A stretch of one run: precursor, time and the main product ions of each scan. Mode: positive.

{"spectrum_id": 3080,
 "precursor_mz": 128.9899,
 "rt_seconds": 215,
 "moz": [41.912, 42.038, 43.030, 44.051, 45.924, 50.075, 53.043, 53.971, 56.049, 56.966, 58.066, 58.903, 59.065, 65.955, 67.054, 68.051, 69.059, 69.890, 70.070, 71.036, 71.952, 72.945, 74.895, 75.016, 77.019, 78.019, 78.977, 81.044, 82.058, 83.063, 84.082, 84.966, 90.891, 92.002, 95.063, 111.049],
 "relInt": [6, 13, 6, 7, 6, 6, 6, 6, 33, 70, 7, 6, 7, 6, 7, 13, 6, 6, 7, 13, 7, 6, 6, 6, 6, 6, 6, 13, 33, 20, 100, 6, 6, 6, 7, 7]}

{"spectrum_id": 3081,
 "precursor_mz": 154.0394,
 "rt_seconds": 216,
 "moz": [40.987, 41.950, 43.019, 44.051, 52.027, 53.004, 54.919, 62.963, 65.883, 67.029, 68.050, 70.039, 76.962, 79.874, 82.041, 82.929, 84.010, 85.019, 86.062, 91.052, 92.959, 93.061, 94.040, 95.067, 106.043, 108.092, 108.983, 110.045, 111.090, 112.065, 113.927, 117.059, 118.931, 119.032, 137.059, 147.990],
 "relInt": [21, 21, 25, 21, 21, 21, 21, 21, 21, 21, 25, 21, 21, 21, 25, 21, 21, 21, 21, 25, 21, 25, 25, 25, 21, 21, 21, 25, 25, 100, 21, 21, 21, 50, 75, 25]}

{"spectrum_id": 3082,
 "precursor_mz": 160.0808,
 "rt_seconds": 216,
 "moz": [43.939, 45.993, 49.947, 51.940, 53.040, 53.958, 54.987, 58.067, 58.996, 67.043, 68.052, 71.956, 79.059, 80.051, 86.013, 94.029, 100.075, 102.093, 103.052, 105.078, 106.067, 114.041, 115.058, 116.049, 117.064, 118.063, 125.019, 130.063, 131.076, 132.090, 133.066, 140.070, 142.071, 143.075, 144.050, 160.078],
 "relInt": [21, 21, 21, 21, 21, 21, 21, 25, 25, 25, 50, 25, 75, 50, 25, 25, 50, 25, 50, 50, 50, 75, 100, 25, 100, 25, 25, 25, 50, 75, 50, 25, 50, 50, 50, 75]}

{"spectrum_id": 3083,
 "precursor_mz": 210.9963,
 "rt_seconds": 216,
 "moz": [56.965, 60.058, 82.982, 100.994, 110.980, 128.990],
 "relInt": [100, 5, 2, 55, 2, 24]}

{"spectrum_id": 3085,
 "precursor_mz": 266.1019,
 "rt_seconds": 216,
 "moz": [42.032, 45.036, 56.052, 57.050, 71.013, 73.034, 74.063, 75.045, 82.031, 83.039, 84.047, 87.052, 98.973, 112.041, 113.049, 115.074, 119.041, 120.083, 121.050, 122.075, 123.077, 136.064, 137.066, 148.068, 149.069, 150.062, 151.078, 164.064, 176.084, 177.064, 178.081, 179.076, 218.100, 231.076, 249.093, 266.104],
 "relInt": [2, 4, 2, 4, 4, 6, 4, 4, 11, 4, 4, 4, 4, 6, 2, 2, 4, 4, 2, 2, 2, 100, 26, 62, 11, 8, 2, 4, 4, 6, 4, 10, 4, 6, 4, 6]}

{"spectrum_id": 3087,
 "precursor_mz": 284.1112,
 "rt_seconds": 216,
 "moz": [71.015, 82.033, 101.028, 119.044, 136.066, 137.067, 148.067, 149.067, 152.980, 176.082, 177.072, 178.073, 179.071, 218.098, 266.102, 267.098],
 "relInt": [8, 2, 2, 2, 100, 23, 3, 2, 2, 2, 2, 2, 3, 2, 3, 2]}

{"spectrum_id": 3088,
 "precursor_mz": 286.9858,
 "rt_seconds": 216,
 "moz": [47.071, 55.963, 69.072, 98.978, 119.044, 124.078, 133.021, 135.030, 136.064, 137.074, 138.040, 145.059, 149.156, 152.059, 154.937, 172.948, 174.053, 176.063, 179.937, 180.071, 181.049, 183.116, 184.952, 185.895, 186.037, 186.146, 186.899, 189.096, 189.873, 196.954, 198.967, 214.958, 224.939, 225.085, 269.201, 275.755],
 "relInt": [7, 7, 15, 7, 15, 7, 7, 7, 100, 7, 7, 7, 7, 93, 22, 15, 15, 6, 6, 6, 6, 6, 6, 6, 6, 6, 6, 6, 6, 22, 37, 22, 7, 7, 7, 7]}

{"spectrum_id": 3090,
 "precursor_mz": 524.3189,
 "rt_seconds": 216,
 "moz": [64.974, 81.074, 83.090, 88.041, 95.091, 97.101, 106.062, 107.084, 109.105, 121.105, 125.135, 135.123, 155.019, 160.865, 170.014, 173.031, 184.960, 198.967, 226.957, 247.257, 260.064, 265.259, 332.058, 332.340, 338.924, 339.304, 352.302, 353.063, 354.180, 357.048, 376.021, 387.147, 418.734, 419.275, 442.982, 510.700],
 "relInt": [2, 3, 2, 2, 3, 3, 2, 2, 2, 2, 2, 3, 2, 2, 2, 5, 3, 2, 3, 2, 2, 8, 2, 2, 2, 100, 3, 1, 1, 1, 2, 2, 2, 3, 2, 2]}

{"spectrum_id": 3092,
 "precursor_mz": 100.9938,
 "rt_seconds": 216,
 "moz": [42.034, 43.030, 44.050, 44.974, 47.974, 53.012, 55.062, 56.052, 56.972, 59.061, 59.953, 61.008, 64.940, 66.889, 70.965, 71.105, 71.953, 73.949, 74.071, 81.015, 84.051, 87.009, 88.103, 94.121, 96.986, 97.961, 98.947],
 "relInt": [100, 43, 43, 43, 43, 43, 43, 43, 43, 43, 43, 43, 43, 43, 43, 43, 43, 43, 43, 43, 43, 43, 43, 43, 43, 43, 43]}

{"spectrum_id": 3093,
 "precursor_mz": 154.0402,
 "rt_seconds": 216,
 "moz": [40.989, 42.919, 43.031, 44.051, 44.937, 46.057, 47.073, 55.054, 59.015, 60.063, 63.080, 66.017, 67.004, 68.028, 68.968, 70.068, 78.041, 82.041, 84.995, 91.054, 94.888, 95.060, 101.076, 106.965, 109.045, 110.067, 111.057, 112.979, 118.158, 119.041, 120.083, 121.080, 123.008, 124.058, 133.861, 137.043],
 "relInt": [100, 43, 50, 43, 50, 43, 43, 43, 43, 43, 43, 43, 50, 43, 43, 100, 50, 50, 50, 50, 43, 100, 43, 43, 43, 50, 50, 43, 43, 50, 43, 43, 43, 43, 50, 50]}

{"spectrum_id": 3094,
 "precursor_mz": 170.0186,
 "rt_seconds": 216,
 "moz": [42.038, 55.057, 56.966, 57.073, 66.986, 68.051, 70.068, 72.036, 79.054, 81.045, 83.060, 91.054, 93.043, 95.060, 96.074, 97.078, 100.993, 109.077, 110.061, 110.976, 111.093, 117.064, 124.091, 128.988, 134.060, 152.076, 153.059],
 "relInt": [1, 2, 100, 1, 2, 2, 2, 1, 1, 1, 3, 2, 1, 1, 2, 2, 8, 1, 1, 2, 2, 1, 9, 2, 1, 1, 1]}

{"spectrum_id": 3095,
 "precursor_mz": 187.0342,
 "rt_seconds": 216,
 "moz": [44.941, 46.065, 54.034, 55.056, 55.942, 56.057, 56.964, 59.069, 81.050, 82.981, 86.120, 88.023, 100.996, 107.893, 115.054, 124.091, 127.061, 128.056, 128.993, 131.055, 132.068, 132.177, 132.878, 132.986, 136.090, 138.075, 141.143, 142.903, 143.066, 144.940, 148.128, 149.137, 152.940, 159.054, 160.062, 170.080],
 "relInt": [13, 13, 15, 13, 13, 15, 100, 15, 15, 15, 15, 30, 30, 15, 30, 30, 15, 13, 13, 13, 13, 13, 13, 13, 13, 13, 15, 13, 15, 13, 13, 13, 13, 15, 15, 15]}

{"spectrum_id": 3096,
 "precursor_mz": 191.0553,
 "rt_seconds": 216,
 "moz": [43.046, 44.051, 56.967, 57.989, 58.996, 60.050, 61.012, 76.022, 82.991, 86.993, 88.023, 91.054, 106.064, 116.020, 118.034, 119.061, 128.051, 129.023, 131.066, 133.097, 134.101, 136.824, 137.160, 139.042, 144.089, 144.935, 145.081, 148.121, 149.094, 149.816, 153.130, 153.943, 161.077, 162.060, 173.081, 174.059],
 "relInt": [1, 7, 3, 1, 12, 1, 7, 7, 1, 3, 100, 1, 1, 3, 1, 1, 1, 1, 1, 1, 1, 1, 1, 1, 1, 1, 1, 4, 1, 1, 1, 1, 1, 1, 1, 1]}

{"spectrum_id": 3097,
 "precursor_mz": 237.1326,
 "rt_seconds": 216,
 "moz": [43.010, 43.919, 44.050, 46.070, 58.997, 77.040, 79.055, 80.053, 83.016, 86.104, 88.028, 93.073, 103.060, 107.055, 108.051, 120.083, 122.045, 125.071, 126.092, 127.043, 130.060, 131.049, 135.090, 136.033, 137.100, 143.056, 152.061, 158.093, 161.976, 163.196, 163.987, 166.092, 178.143, 178.879, 192.089, 237.136],
 "relInt": [3, 3, 30, 3, 4, 4, 4, 11, 4, 4, 15, 4, 4, 4, 7, 100, 4, 43, 4, 4, 4, 4, 4, 4, 4, 4, 4, 4, 4, 3, 3, 11, 4, 4, 4, 4]}

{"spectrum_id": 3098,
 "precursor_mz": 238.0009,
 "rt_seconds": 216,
 "moz": [44.049, 45.034, 56.964, 59.047, 80.050, 81.058, 84.012, 87.017, 95.080, 96.999, 103.052, 107.052, 108.049, 111.115, 111.951, 119.049, 120.083, 121.086, 122.073, 123.044, 125.073, 126.057, 133.058, 135.069, 137.025, 138.028, 143.960, 147.964, 149.077, 152.932, 157.054, 166.090, 167.092, 174.098, 192.107, 195.120],
 "relInt": [25, 25, 25, 25, 25, 25, 50, 25, 25, 25, 50, 50, 50, 25, 50, 50, 75, 50, 25, 25, 50, 100, 25, 25, 25, 25, 25, 25, 25, 25, 25, 25, 25, 25, 25, 25]}

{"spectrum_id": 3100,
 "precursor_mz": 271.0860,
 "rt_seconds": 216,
 "moz": [56.966, 98.976, 100.994, 122.064, 123.070, 124.080, 128.990, 134.063, 136.077, 140.075, 149.074, 150.059, 152.076, 161.075, 162.083, 163.092, 166.079, 173.075, 175.093, 176.099, 191.087, 219.083, 220.088, 225.098, 227.092, 237.093, 271.084],
 "relInt": [3, 2, 16, 3, 1, 1, 16, 33, 2, 2, 10, 18, 100, 1, 2, 7, 5, 1, 9, 28, 4, 16, 7, 1, 5, 7, 2]}

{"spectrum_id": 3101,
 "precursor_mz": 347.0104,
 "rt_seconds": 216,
 "moz": [71.074, 100.993, 128.991, 134.066, 136.062, 137.838, 138.056, 140.078, 140.925, 143.842, 147.058, 149.074, 150.059, 152.073, 154.011, 156.957, 161.068, 163.092, 166.079, 175.093, 176.100, 184.950, 202.962, 210.965, 211.959, 219.087, 220.097, 220.967, 226.961, 228.977, 237.095, 238.968, 254.956, 256.973, 274.981, 347.013],
 "relInt": [5, 15, 20, 35, 5, 5, 5, 5, 5, 5, 10, 20, 25, 62, 5, 10, 5, 15, 10, 20, 25, 100, 20, 10, 20, 30, 15, 20, 10, 10, 10, 20, 10, 93, 15, 15]}

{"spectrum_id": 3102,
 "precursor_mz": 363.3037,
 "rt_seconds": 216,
 "moz": [43.941, 67.046, 69.072, 77.037, 81.074, 91.053, 93.074, 95.089, 96.896, 97.103, 100.850, 107.092, 110.853, 117.071, 121.101, 129.065, 145.108, 153.071, 175.880, 182.954, 184.085, 184.956, 188.947, 189.132, 202.962, 211.959, 212.975, 226.170, 238.744, 240.997, 242.002, 256.982, 268.268, 274.992, 307.983, 309.165],
 "relInt": [33, 33, 33, 33, 67, 67, 67, 67, 33, 33, 33, 67, 33, 67, 33, 33, 33, 33, 67, 33, 100, 33, 33, 33, 67, 33, 33, 33, 33, 33, 67, 33, 33, 33, 33, 33]}

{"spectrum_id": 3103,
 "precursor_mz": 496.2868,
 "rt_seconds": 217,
 "moz": [81.073, 88.044, 89.096, 95.092, 101.092, 104.108, 109.111, 109.982, 111.121, 121.101, 125.102, 135.128, 149.137, 184.083, 196.174, 198.171, 231.168, 236.932, 252.109, 311.267, 314.005, 324.281, 363.316, 364.885, 365.747, 366.815, 367.157, 368.119, 369.427, 369.995, 371.272, 375.996, 376.173, 393.026, 413.176, 478.333],
 "relInt": [3, 5, 3, 3, 3, 3, 3, 3, 5, 3, 5, 3, 3, 5, 3, 3, 3, 3, 3, 100, 3, 5, 2, 2, 2, 2, 2, 2, 2, 2, 2, 2, 2, 3, 3, 3]}

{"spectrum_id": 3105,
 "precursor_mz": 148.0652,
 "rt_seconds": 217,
 "moz": [41.995, 43.930, 44.048, 44.958, 48.013, 49.066, 53.060, 53.964, 56.053, 57.993, 58.998, 59.986, 60.996, 65.037, 71.077, 74.010, 75.007, 76.878, 79.065, 79.943, 80.055, 80.888, 85.011, 98.896, 102.016, 103.038, 104.065, 106.971, 112.079, 113.145, 113.934, 117.918, 118.109, 119.065, 120.067, 148.066],
 "relInt": [21, 21, 25, 21, 25, 21, 21, 21, 21, 25, 100, 21, 25, 25, 21, 21, 21, 21, 21, 21, 21, 21, 50, 21, 25, 21, 21, 21, 21, 21, 21, 21, 21, 100, 25, 25]}

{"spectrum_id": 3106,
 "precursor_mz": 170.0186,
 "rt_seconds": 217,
 "moz": [55.055, 56.965, 59.058, 66.987, 68.050, 70.068, 71.952, 81.048, 83.063, 85.013, 94.069, 96.071, 97.992, 100.993, 110.983, 111.091, 124.089, 128.989],
 "relInt": [3, 100, 2, 2, 3, 2, 3, 2, 2, 2, 3, 2, 2, 9, 2, 2, 5, 2]}

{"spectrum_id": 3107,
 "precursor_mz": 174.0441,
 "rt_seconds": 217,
 "moz": [41.040, 44.050, 52.976, 54.035, 55.030, 56.053, 56.967, 59.059, 60.962, 68.052, 70.065, 84.001, 86.878, 95.074, 96.041, 105.954, 108.084, 110.078, 111.045, 114.059, 122.002, 124.086, 124.906, 128.053, 129.045, 130.072, 132.084, 132.918, 133.165, 134.153, 134.852, 138.098, 141.947, 143.075, 146.060, 170.088],
 "relInt": [33, 29, 29, 29, 29, 33, 100, 33, 67, 33, 67, 33, 33, 33, 33, 33, 33, 33, 33, 67, 29, 33, 29, 33, 33, 67, 29, 29, 29, 29, 29, 29, 29, 29, 33, 33]}

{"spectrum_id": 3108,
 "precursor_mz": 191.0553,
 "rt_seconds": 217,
 "moz": [44.051, 57.988, 58.997, 61.013, 76.023, 88.022, 98.978, 116.021, 118.066, 148.119],
 "relInt": [2, 3, 6, 3, 5, 100, 3, 2, 3, 2]}

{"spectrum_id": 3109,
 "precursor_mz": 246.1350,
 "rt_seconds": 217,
 "moz": [57.070, 59.064, 60.082, 76.041, 85.029, 118.068, 130.069, 142.073, 144.107, 146.066, 159.093, 170.067, 187.102, 188.078],
 "relInt": [3, 2, 4, 1, 100, 2, 4, 1, 4, 11, 1, 3, 1, 4]}

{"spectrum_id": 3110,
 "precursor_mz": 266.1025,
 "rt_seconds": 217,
 "moz": [45.034, 59.064, 71.016, 82.029, 83.030, 85.032, 100.042, 101.022, 112.043, 113.045, 114.868, 115.059, 116.839, 118.060, 119.030, 121.064, 122.076, 135.056, 136.065, 137.069, 144.109, 146.072, 148.065, 149.067, 150.060, 153.013, 170.069, 176.061, 177.066, 178.077, 179.076, 182.918, 218.106, 223.987, 230.084, 248.111],
 "relInt": [5, 2, 5, 12, 9, 41, 5, 2, 5, 5, 2, 2, 2, 2, 5, 2, 5, 2, 100, 25, 5, 5, 30, 5, 7, 2, 5, 5, 7, 9, 9, 5, 5, 5, 5, 5]}

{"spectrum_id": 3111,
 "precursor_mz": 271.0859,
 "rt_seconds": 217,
 "moz": [56.966, 76.022, 94.068, 96.084, 98.978, 100.996, 106.067, 122.064, 123.070, 124.078, 128.989, 134.063, 136.082, 140.071, 149.075, 150.060, 152.074, 161.075, 163.092, 164.077, 166.079, 173.075, 174.081, 175.093, 176.098, 181.102, 191.091, 194.116, 207.080, 219.084, 220.090, 225.099, 227.092, 237.099, 238.102, 271.086],
 "relInt": [4, 1, 3, 1, 1, 12, 1, 2, 2, 2, 18, 33, 2, 4, 10, 16, 100, 2, 11, 1, 6, 1, 2, 8, 28, 2, 2, 1, 2, 23, 7, 2, 6, 4, 1, 3]}

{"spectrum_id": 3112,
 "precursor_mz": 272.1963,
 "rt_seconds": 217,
 "moz": [55.056, 57.035, 60.083, 71.087, 75.028, 83.087, 85.032, 100.991, 111.084, 122.065, 123.067, 124.076, 128.991, 129.995, 134.063, 135.066, 141.086, 144.109, 149.077, 150.062, 151.066, 152.072, 153.078, 162.085, 163.086, 164.097, 166.079, 167.082, 169.068, 175.089, 176.095, 177.101, 213.118, 219.084, 220.082, 221.103],
 "relInt": [2, 3, 7, 2, 3, 9, 100, 8, 3, 2, 2, 3, 11, 2, 9, 7, 2, 3, 4, 6, 5, 23, 21, 2, 3, 5, 3, 2, 2, 6, 10, 11, 5, 3, 5, 3]}

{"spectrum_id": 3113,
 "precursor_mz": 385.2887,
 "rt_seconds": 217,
 "moz": [54.933, 57.036, 59.058, 60.056, 67.060, 79.055, 81.070, 83.090, 85.032, 91.054, 93.068, 99.028, 105.048, 109.070, 117.070, 119.082, 121.107, 128.986, 129.997, 131.092, 133.847, 134.008, 135.074, 143.093, 149.080, 151.059, 153.092, 173.131, 175.089, 176.093, 182.086, 212.977, 220.086, 253.157, 272.202, 274.186],
 "relInt": [16, 16, 16, 16, 16, 48, 16, 32, 100, 32, 16, 16, 16, 16, 16, 16, 16, 16, 16, 16, 16, 16, 48, 16, 16, 16, 16, 16, 16, 16, 16, 16, 16, 32, 16, 16]}

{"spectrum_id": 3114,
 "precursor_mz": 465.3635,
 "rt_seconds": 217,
 "moz": [82.871, 86.099, 104.112, 125.000, 125.912, 134.021, 166.070, 184.079, 190.082, 204.032, 222.264, 247.974, 256.977, 262.253, 264.278, 277.171, 289.131, 297.173, 298.140, 299.311, 299.953, 301.921, 302.817, 303.065, 343.023, 344.042, 347.004, 382.985, 387.857, 418.319, 423.006, 430.097, 445.455, 447.340, 452.940, 465.361],
 "relInt": [3, 6, 3, 3, 3, 3, 3, 100, 3, 3, 3, 3, 3, 3, 9, 3, 3, 3, 3, 3, 3, 3, 3, 3, 3, 3, 6, 3, 3, 3, 3, 3, 3, 3, 3, 15]}

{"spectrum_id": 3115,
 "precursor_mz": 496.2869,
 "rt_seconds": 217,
 "moz": [57.035, 81.076, 83.089, 85.069, 88.041, 97.069, 104.102, 121.106, 136.065, 137.143, 149.139, 173.022, 184.077, 219.220, 237.226, 311.271, 313.295, 324.270, 333.037, 345.057, 345.953, 346.797, 346.957, 348.008, 350.866, 353.281, 362.309, 376.833, 377.409, 395.070, 417.102, 451.675, 451.875, 454.958, 456.317, 473.458],
 "relInt": [2, 6, 2, 2, 8, 2, 2, 4, 2, 2, 2, 2, 6, 2, 4, 100, 2, 4, 2, 2, 2, 2, 2, 2, 2, 2, 2, 2, 2, 2, 2, 2, 2, 2, 2, 2]}

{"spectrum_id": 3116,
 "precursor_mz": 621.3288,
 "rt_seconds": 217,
 "moz": [45.916, 67.054, 83.091, 91.054, 107.068, 119.085, 121.101, 129.063, 133.100, 137.085, 155.008, 159.071, 173.031, 174.129, 175.149, 177.114, 184.068, 189.134, 193.891, 203.186, 227.266, 241.198, 243.223, 261.048, 269.233, 283.025, 287.249, 288.250, 311.271, 317.060, 324.265, 325.400, 335.095, 338.142, 361.293, 621.320],
 "relInt": [4, 8, 8, 4, 4, 8, 8, 8, 4, 4, 4, 4, 4, 4, 4, 4, 4, 4, 4, 8, 4, 4, 4, 4, 20, 4, 12, 4, 25, 4, 4, 4, 12, 4, 100, 8]}

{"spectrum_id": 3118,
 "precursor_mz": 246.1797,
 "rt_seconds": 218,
 "moz": [60.083, 85.032, 144.107],
 "relInt": [5, 100, 2]}

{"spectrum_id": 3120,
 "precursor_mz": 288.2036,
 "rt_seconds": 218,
 "moz": [44.051, 46.067, 53.985, 56.968, 69.076, 70.068, 71.051, 72.086, 86.098, 88.053, 98.980, 99.082, 100.998, 106.088, 115.008, 116.079, 118.089, 120.084, 128.989, 129.106, 132.061, 146.050, 152.067, 154.940, 157.103, 175.121, 180.106, 187.037, 189.008, 198.009, 215.078, 225.061, 242.275, 244.819, 263.091, 268.305],
 "relInt": [15, 7, 7, 15, 7, 15, 7, 15, 96, 7, 7, 7, 15, 7, 7, 7, 15, 22, 100, 15, 7, 7, 7, 7, 7, 15, 7, 7, 7, 7, 6, 7, 7, 7, 7, 7]}

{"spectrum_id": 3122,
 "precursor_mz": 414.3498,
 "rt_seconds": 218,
 "moz": [83.071, 84.080, 126.890, 129.106, 130.088, 147.119, 173.136, 175.783, 184.935, 186.135, 187.114, 204.138, 211.206, 240.238, 268.236, 271.892, 272.272, 273.719, 275.057, 275.318, 275.897, 276.867, 278.074, 281.948, 282.937, 294.289, 303.968, 307.029, 323.936, 357.316, 361.360, 367.970, 383.987, 385.288, 396.345, 414.354],
 "relInt": [13, 40, 13, 27, 54, 100, 13, 13, 13, 40, 13, 72, 27, 13, 27, 12, 12, 12, 12, 12, 13, 12, 12, 12, 12, 27, 12, 13, 13, 27, 13, 13, 13, 13, 27, 86]}

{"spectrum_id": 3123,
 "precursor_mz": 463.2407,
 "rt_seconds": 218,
 "moz": [73.049, 84.082, 85.091, 86.096, 106.051, 120.860, 130.088, 142.898, 174.068, 177.092, 181.105, 185.131, 223.038, 258.032, 259.156, 272.165, 287.161, 289.306, 307.812, 321.757, 327.352, 341.014, 342.035, 347.009, 354.993, 355.347, 360.901, 364.205, 365.276, 366.448, 379.158, 404.297, 414.342, 424.508, 426.978, 430.103],
 "relInt": [28, 14, 14, 100, 14, 14, 14, 14, 28, 28, 14, 14, 14, 14, 28, 14, 42, 14, 14, 14, 12, 14, 42, 14, 14, 12, 12, 12, 14, 12, 14, 14, 14, 14, 14, 14]}

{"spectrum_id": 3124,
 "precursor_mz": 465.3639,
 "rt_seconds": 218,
 "moz": [86.099, 94.910, 104.053, 104.872, 106.037, 114.071, 125.942, 172.918, 184.077, 195.886, 264.282, 272.156, 280.974, 282.288, 283.349, 283.891, 287.154, 291.140, 314.865, 320.251, 343.138, 344.034, 344.211, 344.905, 345.166, 345.367, 346.154, 346.996, 347.743, 348.236, 350.982, 373.851, 374.936, 395.671, 406.898, 447.328],
 "relInt": [7, 3, 3, 3, 3, 3, 3, 3, 100, 3, 3, 3, 3, 3, 3, 3, 3, 3, 3, 3, 3, 3, 3, 3, 3, 3, 3, 7, 3, 3, 3, 3, 3, 3, 3, 3]}

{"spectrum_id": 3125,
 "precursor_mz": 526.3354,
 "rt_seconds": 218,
 "moz": [55.984, 69.074, 70.057, 81.077, 88.041, 95.088, 104.902, 106.054, 133.090, 155.014, 158.156, 164.974, 173.031, 184.085, 185.989, 190.971, 223.786, 260.057, 261.916, 264.289, 267.279, 295.835, 325.968, 329.678, 338.871, 339.283, 340.257, 341.318, 353.672, 354.310, 360.981, 374.993, 377.269, 390.058, 421.297, 501.257],
 "relInt": [3, 6, 3, 3, 36, 3, 3, 24, 3, 19, 3, 3, 6, 9, 3, 3, 3, 3, 3, 3, 9, 3, 3, 3, 3, 3, 3, 100, 3, 9, 3, 3, 3, 3, 12, 6]}

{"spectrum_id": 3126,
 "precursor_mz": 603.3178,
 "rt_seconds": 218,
 "moz": [88.042, 106.060, 139.067, 151.178, 155.017, 168.844, 173.020, 178.826, 203.182, 226.827, 239.988, 243.039, 269.247, 272.205, 272.799, 280.753, 287.254, 291.154, 317.080, 338.921, 341.313, 343.276, 354.281, 357.194, 361.282, 387.171, 421.277, 423.026, 441.253, 447.691, 482.945, 488.411, 545.024, 554.875, 565.262, 603.317],
 "relInt": [50, 25, 25, 25, 75, 25, 25, 25, 50, 25, 25, 25, 75, 25, 25, 25, 50, 25, 25, 25, 100, 25, 25, 25, 50, 25, 50, 25, 25, 25, 25, 25, 25, 25, 25, 50]}

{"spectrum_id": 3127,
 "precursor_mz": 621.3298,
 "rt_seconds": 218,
 "moz": [67.054, 79.054, 86.061, 95.085, 105.077, 107.084, 119.095, 129.071, 140.085, 159.087, 169.096, 171.116, 183.104, 185.145, 189.126, 199.155, 203.188, 245.226, 261.055, 263.196, 269.243, 270.707, 283.027, 287.244, 301.067, 335.102, 339.306, 354.365, 356.137, 357.066, 361.288, 363.318, 385.158, 417.093, 437.758, 621.324],
 "relInt": [4, 4, 4, 4, 4, 4, 4, 4, 4, 4, 4, 4, 4, 4, 4, 4, 4, 4, 4, 4, 7, 4, 19, 7, 4, 4, 7, 4, 4, 4, 100, 4, 4, 4, 4, 18]}

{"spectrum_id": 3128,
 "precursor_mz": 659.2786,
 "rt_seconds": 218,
 "moz": [52.998, 96.098, 129.882, 141.996, 188.173, 283.022, 343.208, 361.288, 462.026, 466.280, 466.432, 468.398, 471.991, 474.431, 475.735, 476.459, 476.962, 477.288, 479.203, 480.844, 481.321, 481.531, 487.709, 492.732, 493.081, 494.015, 497.231, 497.654, 498.410, 498.812, 501.382, 502.689, 558.469, 584.732, 587.553, 621.331],
 "relInt": [12, 12, 12, 12, 12, 12, 12, 35, 10, 10, 10, 10, 10, 10, 10, 10, 10, 10, 100, 10, 10, 10, 10, 10, 10, 10, 12, 10, 12, 10, 10, 10, 12, 12, 12, 12]}

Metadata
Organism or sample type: Homo sapiens
Acquired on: ABI Sciex 6600 TripleTOF
Preparation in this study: Cells extracted with acetonitrile:methanol:water 2:2:1 with labeled internal standards, homogenized, sonicated, dried, reconstituted in 50% acetonitrile; HILIC (BEH Amide) UPLC with TripleTOF 6600 IDA, positive mode.
Sample: genotype: YEATS7 knockdown; material: breast cancer cells; strain: MCF-7; chromatography: Reversed phase; ACQUITY UPLC BEH Amide (100 x 2.1mm,1.7um)
Title: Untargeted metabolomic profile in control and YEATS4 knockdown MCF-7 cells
